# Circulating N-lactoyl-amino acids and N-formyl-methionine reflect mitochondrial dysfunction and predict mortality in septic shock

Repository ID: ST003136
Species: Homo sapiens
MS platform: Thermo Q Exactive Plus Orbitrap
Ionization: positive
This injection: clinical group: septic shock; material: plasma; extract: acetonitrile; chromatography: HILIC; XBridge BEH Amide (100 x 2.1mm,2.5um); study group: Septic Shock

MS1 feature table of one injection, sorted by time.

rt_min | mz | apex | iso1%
3.16 | 254.075 | 1.2e5 | -
3.16 | 384.224 | 1.2e5 | -
3.16 | 188.070 | 1.1e5 | -
3.16 | 460.074 | 7.1e4 | -
3.16 | 585.860 | 6.1e4 | -
3.18 | 629.886 | 1.5e5 | -
3.18 | 186.076 | 1.3e5 | -
3.20 | 138.055 | 2.7e5 | -
3.20 | 158.117 | 2.7e5 | -
3.22 | 172.119 | 8.9e5 | -
3.22 | 257.113 | 4.6e5 | -
3.24 | 284.185 | 1.1e6 | -
3.24 | 86.071 | 4.2e5 | -
3.24 | 122.060 | 3.6e5 | -
3.24 | 303.108 | 1.5e5 | -
3.26 | 152.022 | 7.1e5 | -
3.26 | 629.384 | 6.2e5 | -
3.26 | 695.424 | 6.0e5 | -
3.26 | 307.065 | 5.6e5 | -
3.26 | 483.634 | 5.5e5 | 86
3.26 | 370.171 | 3.9e5 | -
3.26 | 194.006 | 2.6e5 | -
3.26 | 309.062 | 2.2e5 | -
3.26 | 420.123 | 2.1e5 | -
3.26 | 499.312 | 1.7e5 | -
3.26 | 663.895 | 1.3e5 | -
3.27 | 498.644 | 9.0e5 | 71
3.27 | 385.149 | 5.9e5 | 27
3.27 | 371.167 | 4.3e5 | -
3.27 | 402.175 | 3.0e5 | -
3.27 | 71.048 | 2.6e5 | -
3.27 | 177.074 | 2.2e5 | -
3.27 | 113.058 | 1.9e5 | -
3.27 | 323.039 | 1.7e5 | -
3.27 | 226.082 | 1.4e5 | -
3.27 | 742.436 | 1.3e5 | -
3.29 | 332.243 | 7.5e5 | 19
3.29 | 99.043 | 4.4e5 | -
3.29 | 112.050 | 4.0e5 | -
3.29 | 468.958 | 3.8e5 | 59
3.29 | 102.066 | 1.7e5 | -
3.29 | 302.196 | 1.5e5 | -
3.31 | 782.473 | 9.6e5 | 49
3.31 | 557.011 | 8.9e5 | -
3.31 | 542.335 | 8.5e5 | -
3.31 | 86.071 | 6.3e5 | -
3.31 | 233.164 | 5.2e5 | -
3.31 | 279.131 | 5.0e5 | -
3.31 | 227.144 | 4.6e5 | -
3.31 | 826.498 | 4.3e5 | 114
3.31 | 250.110 | 3.9e5 | -
3.31 | 330.227 | 3.7e5 | -
3.31 | 339.140 | 3.2e5 | -
3.31 | 500.223 | 2.5e5 | -
3.31 | 155.092 | 2.5e5 | -
3.31 | 531.165 | 2.4e5 | -
3.31 | 102.066 | 2.1e5 | -
3.31 | 528.663 | 1.6e5 | -
3.31 | 170.092 | 1.6e5 | -
3.33 | 760.461 | 1.2e6 | 87
3.33 | 527.660 | 1.0e6 | 85
3.33 | 498.309 | 9.0e5 | -
3.33 | 191.106 | 7.2e5 | -
3.33 | 695.924 | 2.3e5 | -
3.33 | 870.524 | 2.0e5 | -
3.33 | 543.149 | 1.7e5 | -
3.35 | 425.188 | 4.9e5 | -
3.35 | 370.208 | 2.3e5 | -
3.37 | 512.985 | 9.4e5 | 77
3.37 | 529.169 | 7.6e5 | -
3.37 | 782.975 | 5.8e5 | 81
3.37 | 542.670 | 5.2e5 | 56
3.37 | 586.696 | 2.9e5 | 71
3.37 | 127.123 | 2.1e5 | -
3.37 | 356.192 | 2.0e5 | -
3.37 | 272.185 | 1.3e5 | -
3.37 | 426.321 | 1.2e5 | -
3.37 | 92.037 | 1.0e5 | -
3.39 | 804.486 | 5.3e5 | 99
3.39 | 571.686 | 4.3e5 | 96
3.39 | 528.329 | 3.5e5 | -
3.39 | 96.044 | 3.3e5 | -
3.39 | 328.211 | 2.9e5 | -
3.41 | 180.088 | 7.6e5 | -
3.41 | 557.346 | 5.3e5 | 64
3.41 | 142.086 | 4.2e5 | -
3.41 | 269.074 | 1.2e5 | -
3.41 | 167.069 | 9.2e4 | -
3.41 | 162.055 | 9.0e4 | -
3.41 | 220.136 | 7.6e4 | -
3.43 | 461.131 | 1.6e5 | -
3.43 | 156.077 | 1.2e5 | -
3.43 | 285.123 | 1.0e5 | -
3.43 | 207.057 | 1.0e5 | -
3.43 | 223.096 | 9.2e4 | -
3.43 | 499.312 | 7.4e4 | -
3.43 | 873.074 | 7.2e4 | -
3.43 | 165.091 | 7.0e4 | -
3.43 | 164.037 | 6.3e4 | -
3.45 | 133.049 | 1.7e5 | -
3.45 | 125.015 | 1.4e5 | -
3.45 | 310.074 | 1.2e5 | -
3.45 | 211.071 | 1.0e5 | -
3.45 | 181.085 | 7.2e4 | -
3.47 | 100.112 | 1.1e6 | -
3.47 | 91.054 | 6.9e5 | -
3.47 | 229.082 | 2.7e5 | -
3.47 | 212.074 | 2.0e5 | -
3.47 | 601.706 | 1.3e5 | -
3.47 | 97.028 | 1.2e5 | -
3.47 | 157.061 | 1.2e5 | -
3.47 | 256.073 | 9.3e4 | -
3.47 | 463.128 | 8.8e4 | -
3.47 | 182.117 | 8.7e4 | -
3.47 | 119.126 | 7.7e4 | -
3.47 | 170.081 | 6.0e4 | -
3.49 | 257.149 | 1.1e6 | 12
3.49 | 530.274 | 9.5e5 | 31
3.49 | 489.128 | 8.4e5 | 21
3.49 | 472.101 | 5.8e5 | 24
3.49 | 139.050 | 5.7e5 | -
3.49 | 251.102 | 4.7e5 | -
3.49 | 334.092 | 4.0e5 | 17
3.49 | 125.163 | 3.6e5 | -
3.49 | 121.040 | 2.8e5 | -
3.49 | 111.055 | 2.3e5 | -
3.49 | 137.071 | 2.1e5 | -
3.49 | 127.098 | 1.8e5 | -
3.49 | 135.055 | 1.1e5 | -
3.49 | 615.712 | 1.1e5 | 122
3.49 | 328.036 | 1.0e5 | -
3.49 | 232.027 | 8.7e4 | -
3.49 | 630.722 | 8.7e4 | -
3.49 | 127.087 | 8.2e4 | -
3.49 | 893.040 | 7.8e4 | -
3.49 | 122.023 | 6.9e4 | -
3.49 | 119.089 | 6.5e4 | -
3.49 | 330.033 | 6.3e4 | -
3.49 | 143.081 | 5.9e4 | -
3.51 | 296.070 | 6.2e5 | 11
3.51 | 601.037 | 1.8e5 | -
3.51 | 127.074 | 1.5e5 | -
3.51 | 323.196 | 1.2e5 | -
3.51 | 259.092 | 8.6e4 | -
3.51 | 210.076 | 7.8e4 | -
3.51 | 269.149 | 6.7e4 | -
3.51 | 306.189 | 6.7e4 | -
3.51 | 128.107 | 5.9e4 | -
3.53 | 372.201 | 3.6e5 | 25
3.53 | 358.200 | 2.4e5 | -
3.53 | 211.133 | 1.0e5 | -
3.53 | 171.087 | 9.8e4 | -
3.53 | 142.061 | 8.8e4 | -
3.53 | 142.123 | 7.3e4 | -
3.53 | 240.078 | 7.1e4 | -
3.53 | 188.092 | 6.0e4 | -
3.53 | 387.149 | 5.8e4 | -
3.55 | 603.292 | 4.1e5 | 37
3.55 | 586.361 | 3.0e5 | 29
3.55 | 621.303 | 2.5e5 | -
3.55 | 377.145 | 2.4e5 | -
3.55 | 224.128 | 1.6e5 | -
3.55 | 285.026 | 1.3e5 | -
3.55 | 120.011 | 9.6e4 | -
3.55 | 630.388 | 9.0e4 | -
3.55 | 361.273 | 7.0e4 | -
3.55 | 206.102 | 6.8e4 | -
3.55 | 103.021 | 6.7e4 | -
3.55 | 230.140 | 6.0e4 | -
3.55 | 174.077 | 6.0e4 | -
3.55 | 337.273 | 5.8e4 | -
3.57 | 150.112 | 8.7e5 | -
3.57 | 154.072 | 4.2e5 | -
3.57 | 133.032 | 4.1e5 | -
3.57 | 160.133 | 2.0e5 | -
3.57 | 601.371 | 2.0e5 | -
3.57 | 102.128 | 1.7e5 | -
3.57 | 583.254 | 1.6e5 | -
3.57 | 581.308 | 1.2e5 | -
3.57 | 99.044 | 1.1e5 | -
3.57 | 158.118 | 1.0e5 | -
3.57 | 182.052 | 1.0e5 | -
3.57 | 299.079 | 6.3e4 | -
3.59 | 298.114 | 3.8e5 | -
3.59 | 352.121 | 3.7e5 | -
3.59 | 370.132 | 3.5e5 | -
3.59 | 579.292 | 2.5e5 | -
3.59 | 548.233 | 2.0e5 | -
3.59 | 597.303 | 2.0e5 | -
3.59 | 150.102 | 1.6e5 | -
3.59 | 485.268 | 1.3e5 | -
3.59 | 207.049 | 1.2e5 | -
3.59 | 555.055 | 1.2e5 | -
3.59 | 223.033 | 9.6e4 | -
3.59 | 195.038 | 9.2e4 | -
3.61 | 112.051 | 8.5e5 | -
3.61 | 182.067 | 8.2e5 | -
3.61 | 447.117 | 6.7e5 | 21
3.61 | 483.233 | 4.7e5 | 25
3.61 | 227.175 | 3.6e5 | -
